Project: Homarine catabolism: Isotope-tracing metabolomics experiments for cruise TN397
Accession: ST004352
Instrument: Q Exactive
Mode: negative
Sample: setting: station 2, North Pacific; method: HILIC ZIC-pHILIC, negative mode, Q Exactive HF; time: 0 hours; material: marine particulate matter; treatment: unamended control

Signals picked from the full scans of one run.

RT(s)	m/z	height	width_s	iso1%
5	112.998	4.6e5	6	-
5	101.023	4.4e5	5	-
5	112.039	4.4e5	3	-
5	128.034	3.4e5	3	-
5	85.040	3.4e5	5	-
5	102.019	3.2e5	5	-
5	126.030	3.1e5	4	-
5	88.003	2.9e5	6	-
5	112.003	2.7e5	3	-
5	99.055	2.3e5	7	-
5	117.018	2.3e5	18	-
5	115.003	1.6e5	9	-
5	112.014	1.4e5	7	-
5	103.003	9.3e4	6	-
6	89.013	4.5e5	3	-
6	187.062	4.3e5	3	-
6	84.019	4.3e5	3	-
6	160.051	4.1e5	3	-
6	133.040	4.1e5	3	-
6	189.078	3.3e5	3	-
6	135.055	3.3e5	3	-
6	173.046	2.6e5	4	-
6	115.014	2.4e5	6	-
6	202.073	2.3e5	4	-
6	154.061	2.1e5	3	-
6	158.035	2.1e5	3	-
6	188.057	2.0e5	3	-
6	122.024	2.0e5	4	-
6	92.032	1.8e5	3	-
6	216.089	1.7e5	3	-
6	165.078	1.3e5	12	-
6	198.023	1.2e5	7	-
6	119.035	1.1e5	3	-
6	93.020	8.4e4	7	-
6	103.039	6.6e4	10	-
8	61.036	1.2e5	15	-
9	61.017	3.6e5	5	-
9	61.037	8.0e4	11	-
9	61.961	7.3e4	7	-
9	213.089	4.8e4	6	-
10	214.081	7.9e4	16	-
11	124.087	1.9e5	12	-
11	63.991	1.9e5	11	-
11	62.984	1.4e5	12	-
11	95.060	1.2e5	10	-
11	110.071	8.4e4	14	-
11	124.983	5.3e4	10	-
11	230.105	5.2e4	9	-
11	61.004	1.1e5	8	-
12	473.284	4.9e4	12	-
14	213.089	8.1e4	12	-
14	91.039	4.5e4	6	-
14	134.046	4.5e4	21	-
15	137.940	1.4e5	15	-
15	199.170	7.2e4	17	-
15	99.044	4.4e4	10	-
17	61.115	2.6e5	12	-
20	116.928	3.3e5	53	-
20	222.970	4.3e4	14	-
23	68.024	6.3e4	4	-
23	172.071	4.8e4	7	-
24	125.071	7.9e4	17	-
24	164.065	5.5e4	11	-
24	116.933	4.0e4	51	-
25	134.059	8.9e4	17	-
25	176.094	5.8e4	14	-
25	221.155	5.4e4	39	-
25	243.100	5.4e4	11	-
25	137.054	4.8e4	13	-
26	80.024	5.9e4	22	-
26	230.105	5.1e4	5	-
26	132.019	4.6e4	37	-
26	131.043	4.5e4	18	-
26	122.054	4.5e4	8	-
27	96.056	4.3e5	51	-
27	135.067	2.8e5	20	-
27	151.051	7.9e4	16	-
27	166.062	7.8e4	12	-
27	155.036	7.5e4	17	-
27	227.105	6.9e4	17	-
27	200.057	5.5e4	13	-
27	158.035	5.3e4	32	-
27	157.011	5.2e4	7	-
27	241.085	5.1e4	11	-
27	180.077	4.5e4	20	-
27	129.030	4.2e4	23	-
28	61.009	6.7e4	7	-
28	473.283	6.0e4	7	-
29	156.056	1.1e5	15	-
29	114.935	7.0e4	6	-
29	154.061	6.7e4	11	-
29	97.003	5.7e4	13	-
29	311.169	5.7e4	24	-
29	218.105	5.4e4	21	-
30	237.089	6.3e4	22	-
30	255.100	5.2e4	6	-
32	76.987	3.7e5	8	-
32	228.089	8.1e4	14	-
32	139.062	7.8e4	16	-
32	178.062	7.3e4	21	-
32	93.028	6.9e4	17	-
32	336.328	6.5e4	119	-
32	176.057	6.5e4	25	-
32	164.057	6.5e4	12	-
32	170.047	5.4e4	8	-
32	242.105	4.4e4	15	-
33	122.035	4.6e5	23	-
33	174.078	1.7e5	14	-
33	190.073	1.4e5	9	-
33	199.074	7.6e4	19	-
33	105.982	6.8e4	7	-
33	249.178	5.3e4	12	-
33	149.054	5.2e4	7	-
33	106.097	5.1e4	8	-
33	229.084	4.8e4	8	-
34	213.089	1.3e5	5	-
34	117.020	1.1e5	16	-
34	110.071	9.0e4	11	-
34	248.766	7.8e4	7	-
34	114.935	6.4e4	6	-
34	134.054	5.5e4	36	-
34	199.170	5.0e4	7	-
36	238.128	5.5e4	69	-
36	61.010	5.4e4	5	-
38	61.036	8.1e4	15	-
43	187.073	7.3e4	28	-
43	179.057	7.0e4	21	-
43	164.065	5.2e4	26	-
43	134.046	4.7e4	31	-
43	137.071	4.3e4	7	-
44	122.035	4.2e5	9	-
44	191.093	1.1e5	25	-
44	117.020	8.8e4	13	-
44	117.091	5.9e4	77	-
44	108.032	4.2e4	16	-
44	117.928	4.2e4	19	-
45	96.032	4.1e4	10	-
46	76.987	3.6e5	9	-
46	176.082	9.1e4	30	-
46	189.089	7.0e4	27	-
46	114.935	6.4e4	5	-
46	159.031	6.1e4	10	-
46	193.073	5.7e4	25	-
46	96.019	5.2e4	23	-
46	243.100	4.0e4	6	-
46	61.036	1.1e5	43	-
46	473.283	5.1e4	10	-
46	176.094	5.0e4	15	-
47	191.057	7.1e4	38	-
47	154.061	6.8e4	7	-
47	83.043	6.2e4	44	-
47	119.044	4.6e4	12	-
47	227.087	4.5e4	15	-
47	255.100	4.5e4	7	-
48	68.024	8.4e4	88	-
48	96.044	6.5e4	39	-
49	230.105	6.7e4	16	-
49	131.043	6.7e4	31	-
49	151.051	5.3e4	14	-
49	249.046	4.6e4	12	-
50	246.057	4.7e4	10	-
52	61.002	2.0e5	4	-
52	93.020	6.4e4	25	-
52	112.014	6.2e4	55	-
52	122.054	5.6e4	6	-
52	157.011	5.4e4	27	-
52	106.097	4.5e4	7	-
53	61.005	1.3e5	13	-
53	123.030	6.1e4	18	-
54	117.019	8.1e4	13	-
54	149.054	5.2e4	28	-
54	176.057	5.2e4	22	-
55	61.017	4.3e5	5	-
55	114.935	6.0e4	17	-
56	228.070	6.4e4	8	-
56	229.085	4.4e4	8	-
56	154.061	4.2e4	13	-
57	177.078	2.6e5	40	-
57	84.019	2.2e5	7	-
57	107.037	1.6e5	9	-
57	146.054	9.0e4	9	-
57	80.024	8.4e4	31	-
57	66.017	8.1e4	18	-
57	211.074	7.3e4	40	-
57	139.062	6.1e4	14	-
57	147.056	5.4e4	42	-
57	115.014	4.2e4	31	-
57	146.072	2.6e5	49	-
57	185.083	1.4e5	18	-
57	93.045	1.2e5	6	-
57	72.992	7.1e4	39	-
57	218.105	5.9e4	27	-
57	91.039	4.9e4	32	-
58	214.081	9.7e4	33	-
58	141.001	8.3e4	9	-
58	61.043	5.2e4	10	-
58	311.169	4.8e4	8	-
60	170.996	5.9e4	71	-
61	135.944	3.9e5	57	-
61	74.993	5.9e4	23	-
63	248.766	6.1e4	12	-
65	213.089	1.1e5	10	-
66	146.046	5.6e4	6	-
66	108.045	5.3e4	35	-
67	114.055	5.0e4	25	-
67	152.035	4.5e4	10	-
67	108.032	4.4e4	10	-
68	61.004	1.1e5	20	-
70	117.019	1.1e5	5	-
70	213.089	1.1e5	7	-
70	230.105	6.4e4	26	-
70	122.054	5.2e4	9	-
70	211.074	5.1e4	13	-
70	239.113	5.1e4	79	-
72	129.030	5.0e4	11	-
73	297.153	5.7e4	8	-
73	197.083	4.5e4	9	-
74	298.943	2.8e5	6	-
75	351.045	1.9e5	7	-
75	201.069	1.8e5	6	-
75	276.205	8.7e4	7	-
75	401.028	6.6e4	5	-
76	112.051	1.1e5	13	-
76	97.003	5.0e4	12	-
76	139.062	4.1e4	6	-
77	61.027	9.4e4	16	-
77	426.968	8.9e4	11	-
77	379.077	6.3e4	7	-
77	337.016	5.9e4	5	-
78	275.202	4.0e5	10	-
78	317.213	3.6e5	13	27
78	343.228	3.4e5	9	26
78	290.185	1.8e5	9	-
78	315.064	1.6e5	7	-
78	301.048	1.5e5	6	-
78	325.203	1.3e5	13	-
78	248.080	1.1e5	14	-
78	166.062	8.4e4	8	-
78	365.061	8.3e4	7	-
78	151.051	7.8e4	5	-
78	191.057	6.1e4	10	-
78	228.089	6.1e4	6	-
78	165.041	6.1e4	11	-
78	116.933	5.8e4	16	-
78	373.202	5.8e4	13	-
78	93.020	5.6e4	10	-
78	331.059	5.6e4	7	-
78	147.056	5.6e4	17	-
78	116.034	4.8e4	14	-
78	309.171	3.2e5	7	14
78	239.129	2.0e5	6	-
78	287.033	1.4e5	5	-
78	249.186	1.2e5	9	-
78	315.197	1.0e5	12	-
78	287.166	9.2e4	9	-
78	353.011	7.9e4	6	-
78	357.208	7.8e4	16	-
78	236.105	7.0e4	8	-
78	241.073	4.4e4	7	-
79	313.182	1.4e5	13	-
79	269.213	1.3e5	9	-
79	450.290	5.5e4	7	-
79	297.171	5.3e4	8	-
79	115.005	4.9e4	24	-
80	221.155	1.8e5	12	-
80	355.250	1.3e5	14	-
80	215.165	1.1e5	12	-
80	293.213	1.1e5	7	-
80	213.186	9.2e4	11	-
80	197.154	8.5e4	7	-
80	195.139	7.1e4	8	-
80	267.197	6.8e4	8	-
80	241.145	6.7e4	8	-
80	176.082	6.2e4	9	-
80	159.030	5.3e4	24	-
80	343.156	5.1e4	10	-
80	131.043	5.1e4	24	-
80	205.073	4.3e4	9	-
81	305.176	2.5e5	10	28
81	223.170	2.2e5	8	-
81	337.239	2.0e5	13	30
81	237.036	1.5e5	6	-
81	273.003	1.4e5	5	-
81	252.205	1.0e5	10	-
81	134.054	5.3e4	16	-
81	271.228	5.0e4	7	-
81	345.171	5.0e4	17	-
81	74.993	4.9e4	5	-
82	333.208	2.4e5	13	30
82	185.154	2.1e5	7	-
82	375.218	2.0e5	14	-
82	307.192	2.0e5	9	-
82	263.166	1.7e5	7	-
82	323.223	1.6e5	13	30
82	66.017	7.1e4	14	-
82	249.178	5.7e4	10	-
82	311.169	4.1e4	17	-
83	179.071	1.2e5	5	-
83	309.208	1.0e5	13	-
83	391.213	9.7e4	9	-
83	207.066	9.3e4	5	-
83	349.203	8.8e4	17	-
83	213.149	5.3e4	11	-
83	193.123	4.4e4	4	-
84	76.003	2.2e5	6	-
84	123.067	1.7e5	25	-
84	140.046	1.5e5	4	-
84	94.040	1.3e5	18	-
84	187.134	9.7e4	7	-
84	126.030	8.9e4	24	-
84	176.057	7.8e4	15	-
84	105.983	6.7e4	10	-
84	110.071	6.7e4	14	-
84	99.055	6.5e4	57	-
84	248.767	6.3e4	8	-
84	243.100	6.1e4	15	-
84	353.234	5.6e4	17	-
84	106.098	5.4e4	7	-
84	129.030	5.3e4	15	-
84	126.066	5.3e4	10	-
84	176.094	5.1e4	15	-
85	118.992	2.6e5	5	-
85	84.044	1.2e5	16	-
85	401.088	9.2e4	8	-
85	125.071	6.9e4	16	-
85	61.970	6.8e4	8	-
85	93.020	5.9e4	21	-
85	178.073	5.5e4	16	-
85	96.019	5.4e4	19	-
86	377.234	4.5e5	10	22
86	61.005	1.0e5	8	-
86	321.171	9.7e4	14	-
86	243.197	8.8e4	8	-
86	331.192	7.4e4	16	-
87	173.118	3.4e5	6	-
87	249.150	3.2e5	7	-
87	313.145	1.2e5	10	-
87	165.092	1.1e5	11	-
87	169.123	8.8e4	5	-
87	214.081	7.6e4	8	-
87	229.181	7.6e4	5	-
87	299.166	6.4e4	10	-
87	178.062	5.2e4	37	-
87	347.187	5.1e4	13	-
87	223.074	4.8e4	8	-
88	167.107	1.3e5	5	-
88	199.134	1.0e5	9	-
88	288.998	7.6e4	5	-
88	96.959	3.3e5	72	-
88	199.098	7.1e4	7	-
88	221.082	6.8e4	7	-
89	351.218	1.8e5	10	-
89	177.091	1.8e5	6	-
89	155.107	8.9e4	7	-
89	329.176	7.4e4	17	-
89	173.005	6.7e4	6	-
89	393.229	6.6e4	15	-
90	225.007	3.2e5	6	-
90	265.145	1.2e5	12	-
90	213.089	1.2e5	20	-
90	185.118	7.0e4	16	-
90	116.034	4.2e4	8	-
91	134.071	2.6e5	22	-
91	159.102	1.5e5	7	-
91	208.990	1.5e5	6	-
91	200.094	1.3e5	25	-
91	183.102	1.2e5	9	-
91	277.156	9.1e4	8	-
91	150.030	6.0e4	21	-
91	115.006	5.7e4	10	-
91	227.129	4.1e4	4	-
92	116.024	3.2e5	9	-
92	177.078	2.6e5	23	-
92	160.051	1.8e5	15	-
92	119.061	1.7e5	18	-
92	117.020	1.7e5	5	-
92	148.062	1.7e5	18	-
92	133.040	1.6e5	15	-
92	174.078	1.4e5	23	-
92	158.047	1.4e5	18	-
92	185.083	1.1e5	53	-
92	156.056	9.8e4	8	-
92	223.134	9.1e4	8	-
92	134.059	9.1e4	8	-
92	173.023	8.9e4	6	-
92	196.063	8.1e4	79	-
92	187.073	8.0e4	21	-
92	155.036	7.7e4	12	-
92	182.047	7.2e4	8	-
92	201.089	6.8e4	64	-
92	154.061	4.7e4	21	-
92	172.070	4.2e4	6	-
92	230.105	4.1e4	7	-
93	179.034	1.8e5	6	-
93	375.167	1.0e5	9	-
93	163.076	1.0e5	16	-
93	311.187	7.2e4	17	-
93	116.933	5.0e4	14	-
93	170.047	4.6e4	9	-
93	99.008	4.3e4	17	-
